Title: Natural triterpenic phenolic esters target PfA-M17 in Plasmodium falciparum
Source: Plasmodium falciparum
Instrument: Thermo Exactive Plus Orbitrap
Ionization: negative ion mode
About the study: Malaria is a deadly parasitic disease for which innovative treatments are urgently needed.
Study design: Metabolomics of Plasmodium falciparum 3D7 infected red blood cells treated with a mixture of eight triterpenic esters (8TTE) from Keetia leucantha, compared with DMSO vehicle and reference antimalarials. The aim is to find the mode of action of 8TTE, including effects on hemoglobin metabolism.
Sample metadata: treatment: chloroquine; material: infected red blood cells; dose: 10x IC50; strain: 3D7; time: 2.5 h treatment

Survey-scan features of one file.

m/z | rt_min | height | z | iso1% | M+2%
467.310 | 18.69 | 1.6e6 | 1 | 27 | -
525.388 | 18.69 | 1.1e6 | - | - | -
483.342 | 18.69 | 6.3e5 | - | - | -
536.368 | 18.69 | 6.0e5 | 1 | 35 | -
556.394 | 18.69 | 5.5e5 | - | - | -
553.383 | 18.69 | 5.5e5 | - | - | -
462.305 | 18.69 | 4.6e5 | - | - | -
268.227 | 18.69 | 3.9e5 | - | - | -
508.373 | 18.69 | 3.4e5 | - | - | -
520.373 | 18.69 | 3.4e5 | - | - | -
481.326 | 18.70 | 3.8e6 | 1 | 30 | -
357.274 | 18.70 | 1.9e6 | 1 | 20 | -
469.326 | 18.70 | 1.5e6 | 1 | 22 | 40
304.175 | 18.70 | 1.3e6 | 1 | 15 | -
521.357 | 18.70 | 1.2e6 | 1 | 33 | -
484.337 | 18.70 | 7.8e5 | 1 | 30 | -
464.311 | 18.70 | 6.7e5 | - | - | -
303.191 | 18.70 | 6.1e5 | - | - | -
346.183 | 18.70 | 5.7e5 | - | - | -
255.159 | 18.70 | 3.8e5 | - | - | -
438.104 | 18.70 | 3.7e5 | - | - | -
513.316 | 18.70 | 3.6e5 | - | - | -
535.373 | 18.70 | 3.5e5 | - | - | -
251.139 | 18.70 | 3.2e5 | - | - | -
346.222 | 18.71 | 3.0e6 | 1 | 19 | -
519.341 | 18.71 | 2.5e6 | 1 | 28 | -
306.134 | 18.71 | 2.1e6 | 1 | 17 | -
557.378 | 18.71 | 2.0e6 | 1 | 34 | -
272.149 | 18.71 | 1.3e6 | - | - | -
498.353 | 18.71 | 9.9e5 | 1 | 29 | -
254.211 | 18.71 | 5.3e5 | - | - | -
550.383 | 18.71 | 4.5e5 | - | - | -
283.201 | 18.71 | 3.9e5 | - | - | -
312.227 | 18.71 | 3.7e5 | - | - | -
323.196 | 18.71 | 3.3e5 | - | - | -
544.347 | 18.71 | 3.2e5 | - | - | -
297.169 | 18.72 | 1.7e6 | 1 | 16 | -
505.326 | 18.72 | 6.9e5 | - | - | -
451.316 | 18.72 | 5.7e5 | - | - | -
350.232 | 18.72 | 4.7e5 | - | - | -
609.409 | 18.72 | 3.6e5 | - | - | -
537.352 | 18.73 | 3.7e6 | 1 | 29 | -
341.206 | 18.73 | 6.7e5 | - | - | -
599.388 | 18.73 | 4.5e5 | - | - | -
257.186 | 18.74 | 2.7e6 | 1 | 15 | -
575.367 | 18.74 | 2.1e6 | 1 | 33 | -
554.378 | 18.74 | 1.6e6 | 1 | 31 | -
358.203 | 18.74 | 8.9e5 | - | - | -
577.383 | 18.74 | 7.8e5 | 1 | 26 | -
439.352 | 18.74 | 5.6e5 | - | - | -
563.440 | 18.74 | 3.5e5 | - | - | -
613.403 | 18.75 | 2.4e6 | 1 | 34 | -
428.299 | 18.75 | 1.2e6 | 1 | 21 | -
538.383 | 18.75 | 1.1e6 | 1 | 29 | -
382.258 | 18.75 | 9.1e5 | - | - | -
325.212 | 18.75 | 8.9e5 | - | - | -
594.409 | 18.75 | 6.1e5 | - | - | -
266.211 | 18.75 | 6.0e5 | - | - | -
423.284 | 18.75 | 5.0e5 | - | - | -
567.362 | 18.75 | 4.7e5 | - | - | -
472.148 | 18.75 | 3.8e5 | - | - | -
425.300 | 18.75 | 3.2e5 | - | - | -
258.170 | 18.76 | 3.5e6 | 1 | 13 | -
354.263 | 18.76 | 3.2e6 | 1 | 24 | -
458.310 | 18.76 | 1.9e6 | 1 | 28 | -
402.209 | 18.76 | 1.5e6 | 1 | 16 | -
579.399 | 18.76 | 1.1e6 | 1 | 35 | -
412.305 | 18.76 | 1.1e6 | 1 | 26 | -
439.316 | 18.76 | 9.4e5 | 1 | 27 | -
401.213 | 18.76 | 7.2e5 | - | - | -
315.179 | 18.76 | 6.3e5 | - | - | -
444.294 | 18.76 | 5.4e5 | - | - | -
592.393 | 18.76 | 4.7e5 | - | - | -
317.195 | 18.76 | 4.0e5 | - | - | -
394.294 | 18.76 | 3.9e5 | - | - | -
416.300 | 18.76 | 3.5e5 | - | - | -
436.304 | 18.76 | 3.2e5 | - | - | -
579.362 | 18.76 | 3.1e5 | - | - | -
352.248 | 18.77 | 3.2e6 | 1 | 24 | -
424.305 | 18.77 | 3.1e6 | 1 | 25 | -
383.290 | 18.77 | 3.0e6 | 1 | 21 | -
301.211 | 18.77 | 2.7e6 | 1 | 18 | -
426.321 | 18.77 | 1.5e6 | 1 | 25 | -
596.425 | 18.77 | 1.3e6 | 1 | 34 | -
399.284 | 18.77 | 1.3e6 | 1 | 24 | -
305.172 | 18.77 | 1.3e6 | 1 | 19 | -
384.274 | 18.77 | 1.2e6 | 1 | 22 | -
437.300 | 18.77 | 9.5e5 | 1 | 34 | -
610.403 | 18.77 | 9.3e5 | 1 | 30 | -
595.394 | 18.77 | 8.8e5 | 1 | 39 | -
411.321 | 18.77 | 7.3e5 | - | - | -
438.284 | 18.77 | 7.2e5 | - | - | -
356.279 | 18.77 | 7.0e5 | - | - | -
369.274 | 18.77 | 6.4e5 | - | - | -
427.315 | 18.77 | 4.5e5 | - | - | -
426.284 | 18.77 | 3.8e5 | - | - | -
571.393 | 18.77 | 3.8e5 | - | - | -
368.279 | 18.77 | 3.7e5 | - | - | -
598.414 | 18.77 | 3.6e5 | - | - | -
636.419 | 18.77 | 3.3e5 | - | - | -
